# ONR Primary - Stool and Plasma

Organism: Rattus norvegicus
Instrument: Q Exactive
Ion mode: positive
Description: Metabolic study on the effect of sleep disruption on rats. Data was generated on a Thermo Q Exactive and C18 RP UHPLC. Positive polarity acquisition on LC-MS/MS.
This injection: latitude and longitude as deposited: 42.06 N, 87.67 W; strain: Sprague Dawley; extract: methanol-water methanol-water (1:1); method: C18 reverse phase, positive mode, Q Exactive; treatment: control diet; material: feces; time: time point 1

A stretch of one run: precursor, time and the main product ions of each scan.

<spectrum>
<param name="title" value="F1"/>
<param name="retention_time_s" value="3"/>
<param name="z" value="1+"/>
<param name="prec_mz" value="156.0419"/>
<msms>
  <peak mz="72.9378" abundance="41"/>
  <peak mz="74.0970" abundance="17"/>
  <peak mz="90.9481" abundance="16"/>
  <peak mz="108.9586" abundance="6"/>
  <peak mz="113.9639" abundance="64"/>
  <peak mz="114.9656" abundance="4"/>
  <peak mz="115.9643" abundance="6"/>
  <peak mz="130.0627" abundance="9"/>
  <peak mz="131.9742" abundance="43"/>
  <peak mz="132.9764" abundance="5"/>
  <peak mz="133.9741" abundance="3"/>
  <peak mz="156.0421" abundance="100"/>
</msms>
</spectrum>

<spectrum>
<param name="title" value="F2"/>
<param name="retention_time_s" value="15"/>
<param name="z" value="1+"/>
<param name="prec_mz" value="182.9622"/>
<msms>
  <peak mz="116.9883" abundance="6"/>
  <peak mz="134.9989" abundance="84"/>
  <peak mz="135.9996" abundance="10"/>
  <peak mz="144.9829" abundance="6"/>
  <peak mz="153.0094" abundance="62"/>
  <peak mz="154.0101" abundance="7"/>
  <peak mz="162.9937" abundance="100"/>
  <peak mz="163.9944" abundance="13"/>
  <peak mz="172.9773" abundance="11"/>
</msms>
</spectrum>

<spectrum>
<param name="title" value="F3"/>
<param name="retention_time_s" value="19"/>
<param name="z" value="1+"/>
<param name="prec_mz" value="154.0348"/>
<msms>
  <peak mz="95.0608" abundance="15"/>
  <peak mz="100.0247" abundance="14"/>
  <peak mz="113.0085" abundance="10"/>
  <peak mz="118.0351" abundance="8"/>
  <peak mz="131.0190" abundance="100"/>
  <peak mz="132.0198" abundance="7"/>
  <peak mz="137.0709" abundance="8"/>
  <peak mz="149.0295" abundance="27"/>
  <peak mz="154.0350" abundance="39"/>
</msms>
</spectrum>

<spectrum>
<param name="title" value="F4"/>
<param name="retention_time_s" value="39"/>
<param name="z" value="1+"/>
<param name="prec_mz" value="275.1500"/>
<msms>
  <peak mz="69.0454" abundance="10"/>
  <peak mz="70.0659" abundance="22"/>
  <peak mz="72.0815" abundance="11"/>
  <peak mz="84.0449" abundance="11"/>
  <peak mz="84.0813" abundance="68"/>
  <peak mz="86.0969" abundance="13"/>
  <peak mz="107.0495" abundance="14"/>
  <peak mz="110.0715" abundance="41"/>
  <peak mz="116.0707" abundance="8"/>
  <peak mz="120.0810" abundance="6"/>
  <peak mz="127.0979" abundance="28"/>
  <peak mz="129.1024" abundance="7"/>
  <peak mz="130.0863" abundance="11"/>
  <peak mz="215.1179" abundance="41"/>
  <peak mz="257.0959" abundance="6"/>
  <peak mz="257.1398" abundance="77"/>
  <peak mz="258.1132" abundance="7"/>
  <peak mz="275.1465" abundance="100"/>
</msms>
</spectrum>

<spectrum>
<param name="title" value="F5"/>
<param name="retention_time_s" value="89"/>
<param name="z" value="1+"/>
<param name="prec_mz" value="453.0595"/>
<msms>
  <peak mz="86.8907" abundance="6"/>
  <peak mz="140.0683" abundance="32"/>
  <peak mz="238.0394" abundance="11"/>
  <peak mz="245.2402" abundance="6"/>
  <peak mz="256.0492" abundance="8"/>
  <peak mz="264.0168" abundance="55"/>
  <peak mz="267.2941" abundance="6"/>
  <peak mz="282.0281" abundance="100"/>
  <peak mz="361.3072" abundance="7"/>
  <peak mz="453.0607" abundance="15"/>
</msms>
</spectrum>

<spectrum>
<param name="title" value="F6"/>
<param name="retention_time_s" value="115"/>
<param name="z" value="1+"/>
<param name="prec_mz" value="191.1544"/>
<msms>
  <peak mz="146.0600" abundance="96"/>
  <peak mz="163.0582" abundance="7"/>
  <peak mz="191.1543" abundance="100"/>
</msms>
</spectrum>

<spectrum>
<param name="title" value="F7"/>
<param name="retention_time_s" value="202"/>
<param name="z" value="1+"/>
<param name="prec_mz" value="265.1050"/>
<msms>
  <peak mz="70.0659" abundance="10"/>
  <peak mz="81.0704" abundance="7"/>
  <peak mz="84.0814" abundance="17"/>
  <peak mz="101.0599" abundance="7"/>
  <peak mz="117.8375" abundance="5"/>
  <peak mz="120.0807" abundance="7"/>
  <peak mz="184.9403" abundance="6"/>
  <peak mz="221.1140" abundance="7"/>
  <peak mz="265.1046" abundance="100"/>
</msms>
</spectrum>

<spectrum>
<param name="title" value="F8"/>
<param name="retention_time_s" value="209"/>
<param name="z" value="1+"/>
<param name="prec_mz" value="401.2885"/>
<msms>
  <peak mz="54.0089" abundance="4"/>
  <peak mz="70.0657" abundance="17"/>
  <peak mz="72.0815" abundance="7"/>
  <peak mz="84.0813" abundance="15"/>
  <peak mz="86.0971" abundance="10"/>
  <peak mz="116.0709" abundance="9"/>
  <peak mz="212.1072" abundance="8"/>
  <peak mz="255.1491" abundance="17"/>
  <peak mz="256.1511" abundance="10"/>
  <peak mz="401.2874" abundance="100"/>
</msms>
</spectrum>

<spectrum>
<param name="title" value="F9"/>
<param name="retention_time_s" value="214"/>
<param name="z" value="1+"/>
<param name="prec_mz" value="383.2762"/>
<msms>
  <peak mz="70.0658" abundance="6"/>
  <peak mz="72.0816" abundance="6"/>
  <peak mz="84.0815" abundance="8"/>
  <peak mz="86.0972" abundance="8"/>
  <peak mz="89.0422" abundance="5"/>
  <peak mz="120.0800" abundance="5"/>
  <peak mz="180.1021" abundance="5"/>
  <peak mz="193.1685" abundance="4"/>
  <peak mz="209.8329" abundance="5"/>
  <peak mz="252.0917" abundance="4"/>
  <peak mz="309.0874" abundance="8"/>
  <peak mz="336.0561" abundance="4"/>
  <peak mz="337.0813" abundance="14"/>
  <peak mz="383.2770" abundance="100"/>
</msms>
</spectrum>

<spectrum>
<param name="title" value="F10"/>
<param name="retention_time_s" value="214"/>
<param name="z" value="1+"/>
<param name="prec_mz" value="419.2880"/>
<msms>
  <peak mz="70.0658" abundance="8"/>
  <peak mz="70.9031" abundance="6"/>
  <peak mz="72.0816" abundance="7"/>
  <peak mz="84.0815" abundance="17"/>
  <peak mz="86.0971" abundance="15"/>
  <peak mz="95.9800" abundance="5"/>
  <peak mz="109.8839" abundance="5"/>
  <peak mz="116.0707" abundance="7"/>
  <peak mz="176.0485" abundance="7"/>
  <peak mz="178.2226" abundance="6"/>
  <peak mz="210.9118" abundance="6"/>
  <peak mz="262.1418" abundance="6"/>
  <peak mz="419.2877" abundance="100"/>
</msms>
</spectrum>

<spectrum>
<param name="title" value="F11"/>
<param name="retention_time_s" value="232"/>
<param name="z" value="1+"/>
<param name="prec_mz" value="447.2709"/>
<msms>
  <peak mz="70.0658" abundance="8"/>
  <peak mz="84.0813" abundance="11"/>
  <peak mz="86.0968" abundance="13"/>
  <peak mz="241.2715" abundance="5"/>
  <peak mz="248.2255" abundance="5"/>
  <peak mz="279.6976" abundance="5"/>
  <peak mz="447.2727" abundance="100"/>
</msms>
</spectrum>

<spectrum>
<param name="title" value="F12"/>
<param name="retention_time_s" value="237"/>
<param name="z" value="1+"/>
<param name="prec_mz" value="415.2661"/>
<msms>
  <peak mz="61.0903" abundance="5"/>
  <peak mz="61.9154" abundance="4"/>
  <peak mz="70.0662" abundance="5"/>
  <peak mz="73.9804" abundance="4"/>
  <peak mz="109.1018" abundance="7"/>
  <peak mz="112.9343" abundance="5"/>
  <peak mz="117.8724" abundance="5"/>
  <peak mz="135.1161" abundance="5"/>
  <peak mz="290.1035" abundance="5"/>
  <peak mz="298.2438" abundance="6"/>
  <peak mz="305.9883" abundance="5"/>
  <peak mz="333.2044" abundance="5"/>
  <peak mz="358.1496" abundance="5"/>
  <peak mz="397.2557" abundance="12"/>
  <peak mz="415.2674" abundance="100"/>
</msms>
</spectrum>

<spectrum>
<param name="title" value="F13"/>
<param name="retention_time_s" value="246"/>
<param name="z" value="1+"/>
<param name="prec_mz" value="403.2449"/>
<msms>
  <peak mz="70.0658" abundance="12"/>
  <peak mz="84.0812" abundance="6"/>
  <peak mz="95.0859" abundance="8"/>
  <peak mz="119.0861" abundance="6"/>
  <peak mz="136.1172" abundance="6"/>
  <peak mz="174.8076" abundance="6"/>
  <peak mz="392.6611" abundance="6"/>
  <peak mz="403.2462" abundance="100"/>
</msms>
</spectrum>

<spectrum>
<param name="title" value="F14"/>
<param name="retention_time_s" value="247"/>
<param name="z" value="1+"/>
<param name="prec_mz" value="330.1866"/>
<msms>
  <peak mz="106.0951" abundance="4"/>
  <peak mz="147.1169" abundance="5"/>
  <peak mz="148.0735" abundance="31"/>
  <peak mz="204.1014" abundance="6"/>
  <peak mz="330.1870" abundance="100"/>
</msms>
</spectrum>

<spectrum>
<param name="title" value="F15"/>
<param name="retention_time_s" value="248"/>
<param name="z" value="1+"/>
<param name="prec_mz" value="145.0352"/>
<msms>
  <peak mz="84.9603" abundance="12"/>
  <peak mz="97.0081" abundance="8"/>
  <peak mz="121.9665" abundance="9"/>
  <peak mz="122.0195" abundance="100"/>
  <peak mz="145.0353" abundance="5"/>
</msms>
</spectrum>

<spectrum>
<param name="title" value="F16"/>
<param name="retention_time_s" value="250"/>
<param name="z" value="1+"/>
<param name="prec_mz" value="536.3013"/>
<msms>
  <peak mz="70.0659" abundance="12"/>
  <peak mz="140.0576" abundance="7"/>
  <peak mz="257.9349" abundance="6"/>
  <peak mz="277.1554" abundance="8"/>
  <peak mz="400.9494" abundance="7"/>
  <peak mz="467.1866" abundance="7"/>
  <peak mz="536.3016" abundance="100"/>
</msms>
</spectrum>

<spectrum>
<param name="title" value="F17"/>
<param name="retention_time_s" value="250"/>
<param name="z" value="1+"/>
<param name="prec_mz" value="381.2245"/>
<msms>
  <peak mz="59.0077" abundance="2"/>
  <peak mz="70.0657" abundance="6"/>
  <peak mz="72.0815" abundance="8"/>
  <peak mz="84.0817" abundance="4"/>
  <peak mz="89.1080" abundance="5"/>
  <peak mz="133.1012" abundance="3"/>
  <peak mz="170.0347" abundance="3"/>
  <peak mz="204.1753" abundance="6"/>
  <peak mz="267.2065" abundance="7"/>
  <peak mz="275.7717" abundance="3"/>
  <peak mz="363.2997" abundance="5"/>
  <peak mz="381.2242" abundance="100"/>
</msms>
</spectrum>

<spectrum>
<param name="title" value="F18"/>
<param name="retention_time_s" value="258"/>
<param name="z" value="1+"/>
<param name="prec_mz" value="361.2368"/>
<msms>
  <peak mz="70.0657" abundance="7"/>
  <peak mz="81.0705" abundance="7"/>
  <peak mz="93.0702" abundance="8"/>
  <peak mz="95.0860" abundance="11"/>
  <peak mz="105.0704" abundance="7"/>
  <peak mz="107.0858" abundance="7"/>
  <peak mz="119.0858" abundance="8"/>
  <peak mz="121.1013" abundance="10"/>
  <peak mz="133.1016" abundance="9"/>
  <peak mz="145.1008" abundance="8"/>
  <peak mz="157.1014" abundance="7"/>
  <peak mz="251.1788" abundance="10"/>
  <peak mz="269.1899" abundance="15"/>
  <peak mz="297.2209" abundance="11"/>
  <peak mz="315.2330" abundance="7"/>
  <peak mz="325.2169" abundance="15"/>
  <peak mz="343.2281" abundance="7"/>
  <peak mz="361.2372" abundance="100"/>
</msms>
</spectrum>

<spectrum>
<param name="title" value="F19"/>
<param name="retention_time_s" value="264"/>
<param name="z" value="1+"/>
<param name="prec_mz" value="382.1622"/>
<msms>
  <peak mz="72.0815" abundance="11"/>
  <peak mz="96.0889" abundance="5"/>
  <peak mz="103.1289" abundance="6"/>
  <peak mz="167.9045" abundance="7"/>
  <peak mz="171.1161" abundance="6"/>
  <peak mz="303.1896" abundance="6"/>
  <peak mz="382.1627" abundance="100"/>
</msms>
</spectrum>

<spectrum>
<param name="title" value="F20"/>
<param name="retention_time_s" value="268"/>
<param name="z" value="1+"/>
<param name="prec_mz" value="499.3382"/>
<msms>
  <peak mz="70.0661" abundance="4"/>
  <peak mz="75.0270" abundance="13"/>
  <peak mz="84.0813" abundance="6"/>
  <peak mz="493.6039" abundance="6"/>
  <peak mz="499.3412" abundance="100"/>
</msms>
</spectrum>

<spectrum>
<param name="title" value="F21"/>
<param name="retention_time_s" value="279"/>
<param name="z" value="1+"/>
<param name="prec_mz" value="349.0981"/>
<msms>
  <peak mz="53.9753" abundance="5"/>
  <peak mz="72.0230" abundance="5"/>
  <peak mz="81.0705" abundance="8"/>
  <peak mz="86.0133" abundance="5"/>
  <peak mz="94.0458" abundance="6"/>
  <peak mz="98.8963" abundance="6"/>
  <peak mz="128.1218" abundance="6"/>
  <peak mz="155.9060" abundance="6"/>
  <peak mz="185.1334" abundance="6"/>
  <peak mz="315.2162" abundance="7"/>
  <peak mz="349.0981" abundance="100"/>
</msms>
</spectrum>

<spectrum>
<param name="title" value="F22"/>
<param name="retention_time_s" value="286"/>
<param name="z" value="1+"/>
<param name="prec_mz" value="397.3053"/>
<msms>
  <peak mz="59.0155" abundance="3"/>
  <peak mz="60.9770" abundance="3"/>
  <peak mz="70.0658" abundance="32"/>
  <peak mz="81.0704" abundance="6"/>
  <peak mz="84.0814" abundance="3"/>
  <peak mz="87.0923" abundance="18"/>
  <peak mz="88.0762" abundance="6"/>
  <peak mz="95.0858" abundance="5"/>
  <peak mz="119.0857" abundance="4"/>
  <peak mz="173.1323" abundance="4"/>
  <peak mz="272.1282" abundance="7"/>
  <peak mz="332.2582" abundance="11"/>
  <peak mz="361.2870" abundance="14"/>
  <peak mz="379.2961" abundance="25"/>
  <peak mz="397.3041" abundance="100"/>
</msms>
</spectrum>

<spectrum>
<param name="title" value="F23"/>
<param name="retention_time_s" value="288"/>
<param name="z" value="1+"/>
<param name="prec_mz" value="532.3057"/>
<msms>
  <peak mz="60.0347" abundance="4"/>
  <peak mz="101.0838" abundance="7"/>
  <peak mz="113.0992" abundance="6"/>
  <peak mz="274.8763" abundance="6"/>
  <peak mz="532.3026" abundance="100"/>
</msms>
</spectrum>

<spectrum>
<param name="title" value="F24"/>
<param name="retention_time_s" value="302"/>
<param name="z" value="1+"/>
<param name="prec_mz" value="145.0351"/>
<msms>
  <peak mz="84.9603" abundance="18"/>
  <peak mz="97.0081" abundance="8"/>
  <peak mz="102.9707" abundance="5"/>
  <peak mz="121.9664" abundance="16"/>
  <peak mz="122.0195" abundance="100"/>
  <peak mz="145.0353" abundance="5"/>
</msms>
</spectrum>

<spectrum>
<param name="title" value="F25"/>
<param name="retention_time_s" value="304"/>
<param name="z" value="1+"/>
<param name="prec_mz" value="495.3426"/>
<msms>
  <peak mz="58.0659" abundance="8"/>
  <peak mz="84.0814" abundance="96"/>
  <peak mz="100.1126" abundance="16"/>
  <peak mz="128.0708" abundance="25"/>
  <peak mz="128.1074" abundance="24"/>
  <peak mz="130.0865" abundance="23"/>
  <peak mz="166.1597" abundance="26"/>
  <peak mz="183.1858" abundance="46"/>
  <peak mz="210.1488" abundance="15"/>
  <peak mz="255.1705" abundance="100"/>
  <peak mz="261.1484" abundance="13"/>
  <peak mz="320.2235" abundance="13"/>
  <peak mz="331.2254" abundance="8"/>
  <peak mz="334.2382" abundance="12"/>
  <peak mz="432.3117" abundance="30"/>
  <peak mz="449.3354" abundance="13"/>
  <peak mz="477.3358" abundance="30"/>
  <peak mz="478.3345" abundance="11"/>
</msms>
</spectrum>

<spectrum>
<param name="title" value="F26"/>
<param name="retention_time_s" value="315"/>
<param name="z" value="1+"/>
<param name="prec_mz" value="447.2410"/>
<msms>
  <peak mz="75.0271" abundance="11"/>
  <peak mz="82.9469" abundance="9"/>
  <peak mz="92.1294" abundance="9"/>
  <peak mz="100.8891" abundance="11"/>
  <peak mz="131.9093" abundance="8"/>
  <peak mz="134.0273" abundance="21"/>
  <peak mz="153.0997" abundance="10"/>
  <peak mz="240.2815" abundance="15"/>
  <peak mz="429.2291" abundance="19"/>
  <peak mz="447.2417" abundance="100"/>
</msms>
</spectrum>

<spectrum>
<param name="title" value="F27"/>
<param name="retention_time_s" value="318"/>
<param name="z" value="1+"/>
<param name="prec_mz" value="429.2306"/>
<msms>
  <peak mz="61.9434" abundance="9"/>
  <peak mz="73.0998" abundance="11"/>
  <peak mz="75.0268" abundance="18"/>
  <peak mz="81.0706" abundance="16"/>
  <peak mz="92.0531" abundance="12"/>
  <peak mz="95.0861" abundance="12"/>
  <peak mz="110.9946" abundance="10"/>
  <peak mz="174.0016" abundance="10"/>
  <peak mz="214.1581" abundance="11"/>
  <peak mz="411.2216" abundance="15"/>
  <peak mz="429.2286" abundance="100"/>
</msms>
</spectrum>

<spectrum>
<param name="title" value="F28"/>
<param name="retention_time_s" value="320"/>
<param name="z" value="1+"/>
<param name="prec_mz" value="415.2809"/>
<msms>
  <peak mz="76.9563" abundance="5"/>
  <peak mz="81.0705" abundance="7"/>
  <peak mz="86.8682" abundance="5"/>
  <peak mz="95.0861" abundance="10"/>
  <peak mz="109.1016" abundance="6"/>
  <peak mz="110.9026" abundance="5"/>
  <peak mz="111.1167" abundance="4"/>
  <peak mz="119.0857" abundance="5"/>
  <peak mz="125.0960" abundance="6"/>
  <peak mz="151.0729" abundance="5"/>
  <peak mz="161.1329" abundance="8"/>
  <peak mz="397.2673" abundance="7"/>
  <peak mz="397.3141" abundance="7"/>
  <peak mz="404.1168" abundance="6"/>
  <peak mz="415.2797" abundance="100"/>
</msms>
</spectrum>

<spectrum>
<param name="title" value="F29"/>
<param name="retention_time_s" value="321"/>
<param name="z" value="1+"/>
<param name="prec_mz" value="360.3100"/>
<msms>
  <peak mz="56.0219" abundance="37"/>
  <peak mz="71.9451" abundance="48"/>
  <peak mz="82.0738" abundance="51"/>
  <peak mz="91.8967" abundance="58"/>
  <peak mz="95.0861" abundance="100"/>
  <peak mz="121.1013" abundance="71"/>
  <peak mz="161.1323" abundance="54"/>
  <peak mz="327.8089" abundance="55"/>
  <peak mz="358.2265" abundance="64"/>
</msms>
</spectrum>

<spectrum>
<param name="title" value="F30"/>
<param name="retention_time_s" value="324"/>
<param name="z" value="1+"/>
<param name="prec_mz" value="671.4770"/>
<msms>
  <peak mz="168.1267" abundance="4"/>
  <peak mz="337.2033" abundance="11"/>
  <peak mz="355.2153" abundance="45"/>
  <peak mz="373.2259" abundance="100"/>
  <peak mz="374.2286" abundance="12"/>
  <peak mz="466.2438" abundance="4"/>
  <peak mz="513.8283" abundance="4"/>
  <peak mz="534.5014" abundance="4"/>
  <peak mz="556.3776" abundance="5"/>
  <peak mz="652.2007" abundance="4"/>
</msms>
</spectrum>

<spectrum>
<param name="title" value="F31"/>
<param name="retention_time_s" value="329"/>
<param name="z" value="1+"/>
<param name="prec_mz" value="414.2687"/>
<msms>
  <peak mz="72.0815" abundance="14"/>
  <peak mz="81.0702" abundance="8"/>
  <peak mz="95.0861" abundance="18"/>
  <peak mz="119.0857" abundance="7"/>
  <peak mz="242.2709" abundance="8"/>
  <peak mz="368.2181" abundance="11"/>
  <peak mz="378.3378" abundance="9"/>
  <peak mz="379.3394" abundance="11"/>
  <peak mz="395.3635" abundance="12"/>
  <peak mz="414.2690" abundance="100"/>
</msms>
</spectrum>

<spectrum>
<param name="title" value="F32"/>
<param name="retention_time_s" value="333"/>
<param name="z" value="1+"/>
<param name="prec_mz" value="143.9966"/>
<msms>
  <peak mz="56.9656" abundance="8"/>
  <peak mz="62.9298" abundance="6"/>
  <peak mz="70.0133" abundance="4"/>
  <peak mz="79.0185" abundance="50"/>
  <peak mz="84.9602" abundance="100"/>
  <peak mz="88.0237" abundance="40"/>
  <peak mz="97.0080" abundance="8"/>
  <peak mz="102.9706" abundance="27"/>
  <peak mz="116.0021" abundance="5"/>
  <peak mz="120.0237" abundance="5"/>
  <peak mz="120.9649" abundance="5"/>
  <peak mz="120.9810" abundance="17"/>
  <peak mz="121.9663" abundance="30"/>
  <peak mz="122.0194" abundance="99"/>
  <peak mz="128.0622" abundance="5"/>
  <peak mz="134.0128" abundance="8"/>
</msms>
</spectrum>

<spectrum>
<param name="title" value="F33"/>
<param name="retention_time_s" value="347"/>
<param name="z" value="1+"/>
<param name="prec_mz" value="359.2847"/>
<msms>
  <peak mz="81.0705" abundance="53"/>
  <peak mz="93.0703" abundance="29"/>
  <peak mz="95.0860" abundance="49"/>
  <peak mz="107.0859" abundance="35"/>
  <peak mz="109.1015" abundance="49"/>
  <peak mz="119.0856" abundance="28"/>
  <peak mz="121.1013" abundance="37"/>
  <peak mz="135.1169" abundance="52"/>
  <peak mz="136.1203" abundance="34"/>
  <peak mz="147.1169" abundance="34"/>
  <peak mz="148.1200" abundance="32"/>
  <peak mz="149.1328" abundance="35"/>
  <peak mz="150.1358" abundance="32"/>
  <peak mz="162.1359" abundance="32"/>
  <peak mz="216.1827" abundance="43"/>
  <peak mz="248.1725" abundance="38"/>
  <peak mz="262.1880" abundance="29"/>
  <peak mz="359.2853" abundance="100"/>
</msms>
</spectrum>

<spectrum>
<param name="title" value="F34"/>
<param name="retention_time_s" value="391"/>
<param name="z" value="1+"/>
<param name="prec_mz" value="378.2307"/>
<msms>
  <peak mz="319.1944" abundance="44"/>
  <peak mz="337.2046" abundance="100"/>
  <peak mz="338.2083" abundance="9"/>
  <peak mz="355.2153" abundance="85"/>
  <peak mz="356.2174" abundance="9"/>
  <peak mz="378.2307" abundance="5"/>
</msms>
</spectrum>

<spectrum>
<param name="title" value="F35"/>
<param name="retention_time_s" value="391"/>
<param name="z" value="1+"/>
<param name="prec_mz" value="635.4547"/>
<msms>
  <peak mz="243.0903" abundance="5"/>
  <peak mz="319.1937" abundance="27"/>
  <peak mz="337.2047" abundance="93"/>
  <peak mz="338.2088" abundance="8"/>
  <peak mz="355.2153" abundance="100"/>
  <peak mz="356.2189" abundance="9"/>
  <peak mz="378.2315" abundance="6"/>
</msms>
</spectrum>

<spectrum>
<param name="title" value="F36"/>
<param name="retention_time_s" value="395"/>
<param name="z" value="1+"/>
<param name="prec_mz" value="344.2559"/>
<msms>
  <peak mz="149.0160" abundance="9"/>
  <peak mz="164.0380" abundance="7"/>
  <peak mz="231.0938" abundance="11"/>
  <peak mz="317.7382" abundance="9"/>
  <peak mz="344.2601" abundance="100"/>
</msms>
</spectrum>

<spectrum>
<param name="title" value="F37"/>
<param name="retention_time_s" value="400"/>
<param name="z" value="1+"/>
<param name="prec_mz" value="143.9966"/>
<msms>
  <peak mz="56.9656" abundance="18"/>
  <peak mz="62.9298" abundance="14"/>
  <peak mz="70.0132" abundance="11"/>
  <peak mz="79.0184" abundance="100"/>
  <peak mz="84.9602" abundance="99"/>
  <peak mz="88.0236" abundance="82"/>
  <peak mz="90.0204" abundance="4"/>
  <peak mz="97.0289" abundance="4"/>
  <peak mz="102.9707" abundance="27"/>
  <peak mz="103.9561" abundance="7"/>
  <peak mz="116.9725" abundance="4"/>
  <peak mz="120.9650" abundance="12"/>
  <peak mz="120.9810" abundance="10"/>
  <peak mz="121.9662" abundance="95"/>
  <peak mz="122.0193" abundance="39"/>
  <peak mz="134.0122" abundance="9"/>
</msms>
</spectrum>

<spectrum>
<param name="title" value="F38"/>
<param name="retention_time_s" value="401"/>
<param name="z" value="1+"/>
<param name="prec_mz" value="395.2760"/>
<msms>
  <peak mz="86.0969" abundance="22"/>
  <peak mz="132.1020" abundance="15"/>
  <peak mz="197.9174" abundance="5"/>
  <peak mz="334.2524" abundance="4"/>
  <peak mz="395.2768" abundance="100"/>
</msms>
</spectrum>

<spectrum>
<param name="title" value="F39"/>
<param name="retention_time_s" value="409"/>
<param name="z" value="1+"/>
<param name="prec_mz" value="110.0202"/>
<msms>
  <peak mz="67.0549" abundance="8"/>
  <peak mz="77.9992" abundance="6"/>
  <peak mz="87.0046" abundance="100"/>
  <peak mz="88.0047" abundance="18"/>
  <peak mz="96.0097" abundance="16"/>
  <peak mz="97.0099" abundance="16"/>
</msms>
</spectrum>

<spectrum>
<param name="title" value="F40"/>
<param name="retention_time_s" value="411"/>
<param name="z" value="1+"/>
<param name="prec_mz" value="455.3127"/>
<msms>
  <peak mz="56.9294" abundance="5"/>
  <peak mz="80.9484" abundance="100"/>
  <peak mz="111.9347" abundance="5"/>
  <peak mz="123.1110" abundance="4"/>
  <peak mz="431.2468" abundance="14"/>
  <peak mz="432.2492" abundance="13"/>
  <peak mz="449.2560" abundance="19"/>
  <peak mz="450.2609" abundance="14"/>
  <peak mz="455.3117" abundance="25"/>
</msms>
</spectrum>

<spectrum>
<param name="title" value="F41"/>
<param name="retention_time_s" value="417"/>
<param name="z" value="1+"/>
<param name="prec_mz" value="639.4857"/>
<msms>
  <peak mz="321.2094" abundance="34"/>
  <peak mz="339.2203" abundance="100"/>
  <peak mz="340.2234" abundance="8"/>
  <peak mz="357.2311" abundance="71"/>
  <peak mz="358.2353" abundance="5"/>
  <peak mz="375.2425" abundance="11"/>
  <peak mz="639.4870" abundance="8"/>
</msms>
</spectrum>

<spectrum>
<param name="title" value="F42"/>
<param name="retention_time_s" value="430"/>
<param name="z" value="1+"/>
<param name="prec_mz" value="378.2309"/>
<msms>
  <peak mz="91.0485" abundance="5"/>
  <peak mz="103.9090" abundance="6"/>
  <peak mz="247.0364" abundance="5"/>
  <peak mz="337.2064" abundance="19"/>
  <peak mz="355.2157" abundance="100"/>
  <peak mz="356.2192" abundance="7"/>
  <peak mz="373.2258" abundance="16"/>
</msms>
</spectrum>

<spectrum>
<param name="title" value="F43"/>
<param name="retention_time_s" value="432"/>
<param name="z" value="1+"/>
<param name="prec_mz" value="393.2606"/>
<msms>
  <peak mz="94.9779" abundance="5"/>
  <peak mz="103.0584" abundance="5"/>
  <peak mz="115.1072" abundance="5"/>
  <peak mz="123.0441" abundance="18"/>
  <peak mz="146.8741" abundance="6"/>
  <peak mz="169.0271" abundance="6"/>
  <peak mz="225.2012" abundance="6"/>
  <peak mz="393.2611" abundance="100"/>
</msms>
</spectrum>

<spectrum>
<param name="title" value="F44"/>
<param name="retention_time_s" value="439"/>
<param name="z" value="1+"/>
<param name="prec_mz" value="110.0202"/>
<msms>
  <peak mz="67.0549" abundance="11"/>
  <peak mz="72.9377" abundance="4"/>
  <peak mz="77.9992" abundance="4"/>
  <peak mz="87.0045" abundance="100"/>
  <peak mz="88.0047" abundance="14"/>
  <peak mz="96.0097" abundance="16"/>
  <peak mz="97.0099" abundance="12"/>
</msms>
</spectrum>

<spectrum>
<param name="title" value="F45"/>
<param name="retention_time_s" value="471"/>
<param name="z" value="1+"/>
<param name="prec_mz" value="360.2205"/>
<msms>
  <peak mz="319.1938" abundance="60"/>
  <peak mz="320.1965" abundance="7"/>
  <peak mz="337.2047" abundance="100"/>
  <peak mz="338.2079" abundance="13"/>
  <peak mz="355.2148" abundance="4"/>
  <peak mz="360.2205" abundance="6"/>
</msms>
</spectrum>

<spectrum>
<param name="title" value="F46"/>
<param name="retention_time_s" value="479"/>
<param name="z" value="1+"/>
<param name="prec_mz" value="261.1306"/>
<msms>
  <peak mz="55.0408" abundance="4"/>
  <peak mz="243.2100" abundance="13"/>
  <peak mz="261.1308" abundance="100"/>
</msms>
</spectrum>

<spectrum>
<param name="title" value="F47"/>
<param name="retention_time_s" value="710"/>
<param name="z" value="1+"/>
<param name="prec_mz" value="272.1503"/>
<msms>
  <peak mz="58.0659" abundance="7"/>
  <peak mz="90.9773" abundance="5"/>
  <peak mz="107.0608" abundance="6"/>
  <peak mz="123.0920" abundance="5"/>
  <peak mz="124.0870" abundance="37"/>
  <peak mz="148.0872" abundance="39"/>
  <peak mz="149.0706" abundance="8"/>
  <peak mz="172.0862" abundance="5"/>
  <peak mz="189.1134" abundance="25"/>
  <peak mz="190.0982" abundance="5"/>
  <peak mz="190.1150" abundance="4"/>
  <peak mz="213.1127" abundance="4"/>
  <peak mz="230.1401" abundance="69"/>
  <peak mz="231.1238" abundance="19"/>
  <peak mz="231.1432" abundance="7"/>
  <peak mz="254.1417" abundance="7"/>
  <peak mz="254.2482" abundance="16"/>
  <peak mz="272.1483" abundance="100"/>
</msms>
</spectrum>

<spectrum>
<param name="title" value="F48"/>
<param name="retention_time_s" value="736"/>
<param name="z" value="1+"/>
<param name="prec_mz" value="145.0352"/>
<msms>
  <peak mz="84.9603" abundance="15"/>
  <peak mz="97.0081" abundance="9"/>
  <peak mz="121.9664" abundance="13"/>
  <peak mz="122.0195" abundance="100"/>
  <peak mz="145.0354" abundance="5"/>
</msms>
</spectrum>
